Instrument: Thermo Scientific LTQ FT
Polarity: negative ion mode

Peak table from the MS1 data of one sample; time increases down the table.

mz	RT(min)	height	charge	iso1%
923.174	25.69	5.2e3	-	-
678.792	25.72	2.8e4	2	53
839.229	25.72	9.9e3	1	44
1380.580	25.72	7.7e3	1	74
1330.598	25.72	6.4e3	1	92
712.786	25.72	5.4e3	-	-
721.792	25.72	4.9e3	2	76
787.233	25.74	1.4e4	1	37
662.179	25.77	2.2e4	2	74
1085.923	25.77	1.2e4	2	111
791.787	25.77	7.0e3	2	88
160.957	25.77	6.4e3	-	-
755.813	25.80	3.4e4	2	77
828.815	25.80	1.9e4	2	75
825.807	25.80	1.6e4	2	71
782.840	25.80	1.6e4	2	57
912.381	25.80	1.2e4	2	94
1127.354	25.80	1.0e4	1	51
1476.651	25.80	9.3e3	-	-
802.807	25.80	8.6e3	2	57
881.803	25.80	8.6e3	2	88
789.807	25.80	8.2e3	2	83
1395.632	25.80	5.5e3	2	147
162.954	25.80	5.2e3	-	-
911.368	25.80	5.1e3	2	113
761.796	25.80	5.0e3	-	-
777.787	25.80	4.8e3	2	88
934.370	25.80	4.7e3	2	103
519.173	25.83	1.0e4	-	-
739.821	25.86	9.6e3	2	90
848.184	25.86	8.9e3	1	39
594.141	25.88	1.4e4	1	25
619.168	25.88	6.5e3	-	-
657.169	25.91	3.5e4	1	34
727.211	25.91	2.7e4	1	32
611.164	25.91	1.7e4	1	29
841.205	25.91	1.0e4	1	38
645.240	25.91	8.8e3	-	-
393.177	25.91	8.4e3	-	-
642.178	25.91	8.3e3	-	-
725.157	25.91	7.1e3	-	-
842.356	25.91	6.6e3	-	-
751.216	25.91	6.4e3	-	-
329.125	25.94	1.0e4	-	-
713.793	25.94	8.8e3	-	-
1049.286	25.94	5.6e3	1	62
566.161	25.94	4.9e3	-	-
612.052	25.94	4.8e3	-	-
667.190	25.94	4.8e3	-	-
595.169	25.97	1.6e4	1	27
682.805	25.97	8.6e3	2	52
414.064	25.97	8.3e3	-	-
749.830	25.97	7.1e3	2	50
677.174	25.97	6.4e3	-	-
692.788	25.97	6.2e3	-	-
611.294	26.00	8.1e3	-	-
433.115	26.00	5.4e3	-	-
641.174	26.03	2.3e4	-	-
666.792	26.03	1.6e4	2	61
460.069	26.03	1.5e4	-	-
698.167	26.03	7.0e3	-	-
785.173	26.03	5.1e3	-	-
393.085	26.05	1.9e4	-	-
271.068	26.05	5.6e3	-	-
1272.592	26.08	2.1e4	1	63
633.243	26.08	1.1e4	-	-
843.224	26.11	1.7e4	1	39
825.152	26.11	1.4e4	-	-
877.166	26.11	1.3e4	-	-
752.200	26.11	9.1e3	1	53
823.116	26.14	3.6e4	1	24
1134.283	26.14	3.4e4	1	60
917.156	26.14	2.8e4	1	43
923.174	26.14	2.0e4	1	37
849.120	26.14	2.0e4	-	-
1029.151	26.14	1.8e4	-	-
803.113	26.14	1.7e4	1	46
845.157	26.14	1.3e4	-	-
300.028	26.14	1.3e4	-	-
839.160	26.14	1.1e4	-	-
1031.149	26.14	1.1e4	-	-
799.152	26.14	8.3e3	-	-
741.075	26.14	8.1e3	-	-
1213.386	26.17	3.7e4	1	62
1090.304	26.17	3.6e4	1	71
1112.292	26.17	3.5e4	2	119
821.118	26.17	3.1e4	1	42
871.151	26.17	2.5e4	1	29
1123.785	26.17	2.2e4	-	-
739.175	26.17	1.6e4	-	-
804.189	26.17	1.2e4	-	-
763.172	26.17	1.1e4	-	-
579.173	26.17	6.0e3	-	-
820.299	26.19	9.8e3	-	-
741.109	26.19	9.4e3	1	60
878.167	26.19	8.2e3	-	-
1004.893	26.22	3.8e4	2	69
841.119	26.22	8.4e3	-	-
1401.582	26.24	3.7e4	2	136
1488.566	26.24	3.4e4	1	83
